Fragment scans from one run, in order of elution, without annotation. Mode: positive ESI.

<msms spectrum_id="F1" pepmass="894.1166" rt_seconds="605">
<mzs>894.1224 891.6316 892.1400 723.5504 841.9225 87.0433 99.0765 117.0924 525.3557 890.7590 890.6185 783.8716 81.0291 215.1579</mzs>
<intensities>1000 188 156 85 81 56 56 56 56 55 49 48 47 47</intensities>
</msms>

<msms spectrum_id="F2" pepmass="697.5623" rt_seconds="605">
<mzs>697.5594 695.5137 694.5572 200.1232 694.6154 259.1727 228.8254 331.2200 688.4752 338.1147 387.2113 414.2957 694.4744 267.1544</mzs>
<intensities>1000 118 33 31 25 23 20 19 19 19 18 18 18 18</intensities>
</msms>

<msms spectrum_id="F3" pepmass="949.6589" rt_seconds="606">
<mzs>949.6584 409.1982 931.6385 945.6996 613.3877 365.1388 410.1909 945.6485 172.0751 947.6850 932.6417 933.6347 948.1573 932.6759</mzs>
<intensities>1000 499 296 218 163 158 155 148 130 130 125 125 120 118</intensities>
</msms>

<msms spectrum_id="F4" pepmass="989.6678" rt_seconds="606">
<mzs>989.6758 986.1837 986.6907 987.2007 987.7117 87.0444 966.6512 966.1642 447.2908 965.6577 203.1278 649.4057 661.4541 985.2275</mzs>
<intensities>1000 202 178 143 118 95 41 38 34 33 27 24 24 23</intensities>
</msms>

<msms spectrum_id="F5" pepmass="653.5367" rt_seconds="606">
<mzs>337.1053 653.5286 338.1039 317.1743 651.4788 369.2400 651.9551 339.1215 117.0885 650.4917 651.5483 125.0966 366.1548 175.1309</mzs>
<intensities>1000 795 344 190 107 67 58 54 51 46 42 38 38 36</intensities>
</msms>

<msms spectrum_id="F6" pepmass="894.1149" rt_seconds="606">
<mzs>894.1265 891.6333 87.0438 157.1249 891.1494 203.1277 175.1341 644.7746 841.5711 852.5878 615.4249 242.1970 609.3538 890.9432</mzs>
<intensities>1000 266 129 112 112 109 96 94 92 86 82 81 81 81</intensities>
</msms>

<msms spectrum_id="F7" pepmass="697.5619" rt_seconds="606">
<mzs>697.5604 695.5284 695.9644 389.2291 80.9478 414.2966 93.0728 694.5681 87.0415 679.1479 695.0197 417.3283 629.4556 256.2343</mzs>
<intensities>1000 150 65 52 49 35 31 29 25 24 24 22 22 21</intensities>
</msms>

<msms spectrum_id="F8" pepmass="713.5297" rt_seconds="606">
<mzs>713.5343 401.2320 711.5546 711.5087 402.2384 403.2398 432.2885 81.0727 401.1580 669.4483 371.1675 671.4243 264.2694 383.3340</mzs>
<intensities>1000 932 220 197 104 89 79 74 74 73 69 69 68 66</intensities>
</msms>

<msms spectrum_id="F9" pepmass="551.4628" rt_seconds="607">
<mzs>551.4645 298.3424 142.9384 243.1381 531.3206 352.3210 514.2958 97.0918 117.0977 444.3928 187.1497 215.1109 87.0450 203.1740</mzs>
<intensities>1000 220 194 131 107 99 99 97 92 82 80 73 68 68</intensities>
</msms>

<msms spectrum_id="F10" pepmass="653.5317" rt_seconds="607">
<mzs>337.1041 653.5306 317.1751 338.1046 651.4586 295.1863 369.2352 371.2598 651.5271 651.9724 339.1186 650.5248</mzs>
<intensities>1000 798 129 128 78 40 39 39 39 38 33 31</intensities>
</msms>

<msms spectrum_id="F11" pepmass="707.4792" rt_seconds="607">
<mzs>639.4957 365.1357 704.4716 640.4944 705.5188 705.5667 705.4702 705.4171 705.8589 90.9778 366.1343 401.2318 704.4222 704.5805</mzs>
<intensities>1000 934 345 321 289 267 159 151 118 108 108 108 102 96</intensities>
</msms>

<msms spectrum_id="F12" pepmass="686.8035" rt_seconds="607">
<mzs>686.8002 683.5226 117.0896 683.4294 683.4835 403.2510 175.1293 684.4642 233.1726 684.5193 99.0799 684.5488 215.1503 631.8574</mzs>
<intensities>1000 216 200 157 155 137 124 114 96 84 83 79 78 76</intensities>
</msms>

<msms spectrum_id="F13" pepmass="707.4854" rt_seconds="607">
<mzs>365.1382 639.4993 101.0710 640.5007 705.5411 704.9766 707.4900 705.4755 366.1437 704.5296 705.7856 705.6035 705.9681 703.5500</mzs>
<intensities>1000 982 503 431 334 325 322 313 229 157 154 142 126 123</intensities>
</msms>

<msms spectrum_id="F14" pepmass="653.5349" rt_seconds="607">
<mzs>337.1055 653.5287 338.1066 317.1707 117.0894 650.4962 651.5195 651.4556 337.0442 341.1913 295.1866 281.0670 255.2308 447.2949</mzs>
<intensities>1000 829 253 118 103 67 62 56 38 36 35 33 32 32</intensities>
</msms>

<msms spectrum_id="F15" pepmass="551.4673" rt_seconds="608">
<mzs>298.3537 87.0402 142.9286 151.9855 548.4401 513.2897 532.3402 381.2691 264.2666 313.3322 367.1732 509.4152 270.1439 349.2602</mzs>
<intensities>1000 553 456 379 379 320 320 301 291 281 272 272 262 252</intensities>
</msms>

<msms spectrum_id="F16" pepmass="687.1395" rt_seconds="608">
<mzs>687.1334 685.4382 685.4973 685.5367 403.2498 175.1334 685.3347 305.8695 215.1462 186.1208 185.1147 467.3131 684.5219 684.8149</mzs>
<intensities>1000 416 285 253 174 113 104 99 96 86 81 81 80 75</intensities>
</msms>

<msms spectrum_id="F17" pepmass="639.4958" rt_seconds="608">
<mzs>639.5007 637.5145 299.1618 87.0473 636.5283 89.0569 327.1926 329.2108 346.0702 637.0134 461.3187 311.2828 357.2587 231.1100</mzs>
<intensities>1000 312 200 166 136 126 121 99 89 89 84 82 82 79</intensities>
</msms>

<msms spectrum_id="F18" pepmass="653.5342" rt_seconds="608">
<mzs>337.1040 653.5328 338.1110 317.1724 651.4909 651.4366 371.2696 315.1539 402.2667 650.4148 650.4945 651.9590 651.3268 339.1274</mzs>
<intensities>1000 888 211 197 130 66 53 43 41 41 39 39 38 36</intensities>
</msms>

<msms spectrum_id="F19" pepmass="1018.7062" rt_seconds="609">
<mzs>1018.7029 1015.7063 1016.7215 1016.2107 1015.2127 291.2104 417.2433 994.6747 981.4456 429.2877 968.6875 1015.9335 787.0754 175.1272</mzs>
<intensities>1000 185 177 164 90 73 66 63 61 51 51 51 50 48</intensities>
</msms>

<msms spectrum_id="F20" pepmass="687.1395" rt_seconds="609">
<mzs>687.1389 685.4398 685.5097 186.1275 684.5178 684.4593 87.0435 685.1412 375.2497 267.1817 685.3334 215.1471 684.8011 117.0852</mzs>
<intensities>1000 421 172 156 109 72 71 70 68 63 59 52 48 45</intensities>
</msms>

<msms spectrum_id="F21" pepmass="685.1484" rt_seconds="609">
<mzs>681.5454 681.5898 403.2439 683.5293 682.5570 683.4262 215.1466 375.2500 117.0929 614.4773 302.2065 415.3260 203.1320 244.1656</mzs>
<intensities>1000 867 719 672 477 477 414 406 398 398 383 359 352 352</intensities>
</msms>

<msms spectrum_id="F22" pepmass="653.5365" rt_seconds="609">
<mzs>653.5311 337.1057 338.1093 651.5144 650.4060 315.1549 355.2646 339.1125 586.5247 216.1366 343.2273</mzs>
<intensities>1000 959 214 77 54 43 34 34 31 30 30</intensities>
</msms>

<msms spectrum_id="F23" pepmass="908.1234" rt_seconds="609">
<mzs>908.1191 905.1373 905.6397 904.6497 906.1223 863.5722 885.1150 904.1358 87.0460 905.5815 435.2756 903.6231 905.7115 99.0814</mzs>
<intensities>1000 359 225 221 168 143 140 140 129 120 103 103 97 94</intensities>
</msms>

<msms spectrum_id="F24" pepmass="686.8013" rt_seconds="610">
<mzs>686.8032 117.0890 389.2490 684.8068 371.2298 375.2491 403.2509 683.5353 401.2668 505.3334 683.4507 175.1326 261.1744 305.8643</mzs>
<intensities>1000 145 75 69 61 61 54 52 50 50 47 44 44 43</intensities>
</msms>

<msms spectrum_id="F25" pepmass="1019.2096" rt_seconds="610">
<mzs>1017.6877 1019.2079 1016.7382 1015.7126 1016.2199 87.0419 1017.2235 1015.2028 994.6947 995.1702 1017.5579 1015.4323 313.2083 1016.3660</mzs>
<intensities>1000 982 242 236 207 199 125 106 81 65 60 56 52 51</intensities>
</msms>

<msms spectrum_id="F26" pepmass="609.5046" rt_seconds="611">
<mzs>609.5069 607.5325 607.4714 327.1917 606.5231 327.2324 367.2149 293.2003 606.4409 135.0950 102.0755 607.8878 607.3382 178.1667</mzs>
<intensities>1000 124 90 85 82 60 55 52 51 47 46 46 44 40</intensities>
</msms>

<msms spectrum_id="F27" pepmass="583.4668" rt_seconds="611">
<mzs>583.4659 243.1374 581.4496 581.2765 327.2201 165.0961 157.1241 299.1905 242.2770 580.3724 159.1184 581.5692 209.1578 264.2643</mzs>
<intensities>1000 370 318 309 251 191 182 147 124 118 107 107 104 104</intensities>
</msms>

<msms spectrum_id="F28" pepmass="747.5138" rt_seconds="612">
<mzs>701.5089 702.5125 744.4855 419.2516 101.0745 703.5164 327.2245 745.5694 744.5754 744.8246 702.4070 744.1552 745.1619 111.0782</mzs>
<intensities>1000 448 183 182 172 139 137 134 131 111 101 78 67 65</intensities>
</msms>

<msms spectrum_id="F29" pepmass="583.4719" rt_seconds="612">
<mzs>583.4664 581.4473 243.1348 299.1911 142.9315 327.2261 244.1439 581.3892 170.9650 429.3019 328.2199 438.2621 573.4604 119.0804</mzs>
<intensities>1000 500 363 160 149 117 114 114 111 94 89 89 89 86</intensities>
</msms>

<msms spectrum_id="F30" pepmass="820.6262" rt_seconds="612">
<mzs>820.6308 653.5059 817.5674 818.5778 802.5353 816.6141 681.4736 816.5826 817.1660 818.0631 364.2572 482.3219 816.5229 660.4934</mzs>
<intensities>1000 288 227 183 80 80 75 73 72 69 65 65 64 63</intensities>
</msms>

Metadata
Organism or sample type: Homo sapiens
Mass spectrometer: maXis
Study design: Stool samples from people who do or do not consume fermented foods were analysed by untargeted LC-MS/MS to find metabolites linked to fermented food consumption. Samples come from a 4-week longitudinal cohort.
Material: feces
Dataset: Danone fermentation study
Keywords: fecal, fermentation, fermented foods
